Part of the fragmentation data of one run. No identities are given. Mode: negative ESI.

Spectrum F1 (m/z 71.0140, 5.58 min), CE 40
strong (>30%): 71.014

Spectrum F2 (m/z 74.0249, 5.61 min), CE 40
strong (>30%): 74.025
medium (5-30%): 63.365
weak (<5%): 52.468 62.399 65.626

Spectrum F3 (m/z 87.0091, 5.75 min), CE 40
strong (>30%): 87.009
medium (5-30%): 53.588 55.274 58.339 63.688 73.545 75.377 76.369

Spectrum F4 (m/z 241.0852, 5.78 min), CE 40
strong (>30%): 197.155
medium (5-30%): 78.960
weak (<5%): 59.014 97.066 122.986 140.996 197.118 197.126 241.085

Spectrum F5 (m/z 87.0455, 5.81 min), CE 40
strong (>30%): 87.046
medium (5-30%): 59.025 61.450

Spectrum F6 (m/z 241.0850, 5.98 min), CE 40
strong (>30%): 197.155
medium (5-30%): 78.959
weak (<5%): 59.014 122.986 159.103 197.118 241.087

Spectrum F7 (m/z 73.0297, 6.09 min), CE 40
strong (>30%): 73.030
weak (<5%): 59.291

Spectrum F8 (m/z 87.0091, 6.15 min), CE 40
strong (>30%): 87.009
medium (5-30%): 61.970 73.926

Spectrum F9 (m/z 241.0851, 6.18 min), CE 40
strong (>30%): 197.155
medium (5-30%): 78.959 122.986
weak (<5%): 59.014 87.009 97.066 140.996 159.103 197.059 197.118 197.126 241.085

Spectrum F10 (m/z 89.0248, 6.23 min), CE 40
strong (>30%): 89.025
weak (<5%): 68.360

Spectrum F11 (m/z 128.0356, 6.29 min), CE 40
strong (>30%): 128.036
medium (5-30%): 85.067

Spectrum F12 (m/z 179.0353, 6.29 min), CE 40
strong (>30%): 59.014
medium (5-30%): 91.056 135.046 135.082

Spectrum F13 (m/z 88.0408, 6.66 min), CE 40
strong (>30%): 88.041
weak (<5%): 88.013

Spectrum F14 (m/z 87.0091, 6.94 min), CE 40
strong (>30%): 87.009
medium (5-30%): 56.058

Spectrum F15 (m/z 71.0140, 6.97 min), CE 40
strong (>30%): 71.014
medium (5-30%): 53.920

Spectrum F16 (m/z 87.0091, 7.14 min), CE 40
strong (>30%): 87.009
medium (5-30%): 52.007 85.051

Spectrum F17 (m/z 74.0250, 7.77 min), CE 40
strong (>30%): 74.025
medium (5-30%): 54.275 65.061 69.233

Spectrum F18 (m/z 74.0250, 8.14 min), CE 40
strong (>30%): 74.025
weak (<5%): 64.273 68.015

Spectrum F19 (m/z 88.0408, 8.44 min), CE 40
strong (>30%): 88.041
medium (5-30%): 59.014 71.014
weak (<5%): 57.976 69.094

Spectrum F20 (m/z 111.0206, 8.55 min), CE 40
strong (>30%): 54.515 57.839 63.487 78.149 111.020

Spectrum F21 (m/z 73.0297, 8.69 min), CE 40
strong (>30%): 73.030
weak (<5%): 51.360

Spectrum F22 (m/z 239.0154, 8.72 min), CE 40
strong (>30%): 59.014
medium (5-30%): 75.009 141.017

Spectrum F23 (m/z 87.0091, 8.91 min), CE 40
strong (>30%): 87.009
medium (5-30%): 74.974

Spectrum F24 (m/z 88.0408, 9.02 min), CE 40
strong (>30%): 88.041
medium (5-30%): 59.014

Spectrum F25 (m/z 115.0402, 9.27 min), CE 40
strong (>30%): 71.050 115.041

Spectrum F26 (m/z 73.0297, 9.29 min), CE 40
strong (>30%): 73.030
medium (5-30%): 72.993

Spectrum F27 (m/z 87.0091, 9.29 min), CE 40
strong (>30%): 87.009
medium (5-30%): 53.957 59.707

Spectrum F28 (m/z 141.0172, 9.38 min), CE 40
strong (>30%): 59.014

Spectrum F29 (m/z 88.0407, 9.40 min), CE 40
strong (>30%): 88.041
weak (<5%): 80.666

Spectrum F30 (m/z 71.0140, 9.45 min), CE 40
strong (>30%): 71.014

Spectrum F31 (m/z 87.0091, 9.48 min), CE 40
strong (>30%): 87.009
medium (5-30%): 51.247 54.924 61.698

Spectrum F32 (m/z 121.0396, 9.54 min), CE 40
strong (>30%): 59.014
medium (5-30%): 54.912 57.066 78.967 80.039

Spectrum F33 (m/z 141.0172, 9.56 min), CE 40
strong (>30%): 59.014
weak (<5%): 55.871 80.256 98.948

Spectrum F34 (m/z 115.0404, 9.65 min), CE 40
strong (>30%): 71.050 115.040

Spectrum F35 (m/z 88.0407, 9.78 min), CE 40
strong (>30%): 88.041

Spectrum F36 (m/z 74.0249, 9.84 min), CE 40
strong (>30%): 74.025
medium (5-30%): 51.212

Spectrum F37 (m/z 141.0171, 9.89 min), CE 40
strong (>30%): 59.014
weak (<5%): 96.111

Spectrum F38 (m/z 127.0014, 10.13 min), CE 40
strong (>30%): 85.030
medium (5-30%): 58.133 59.014 60.399 61.658 93.030 108.452

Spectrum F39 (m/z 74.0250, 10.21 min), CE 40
strong (>30%): 74.025
weak (<5%): 61.236

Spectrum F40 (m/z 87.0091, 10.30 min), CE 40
strong (>30%): 87.009 87.046

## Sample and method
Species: Mus musculus
Mass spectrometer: Thermo Q Exactive Plus Orbitrap
Sample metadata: material: bone marrow-derived macrophages; treatment: untreated; genotype: wild type; chromatography: HILIC; XBridge Amide (100 x 4.6mm, 3.5um)
Study: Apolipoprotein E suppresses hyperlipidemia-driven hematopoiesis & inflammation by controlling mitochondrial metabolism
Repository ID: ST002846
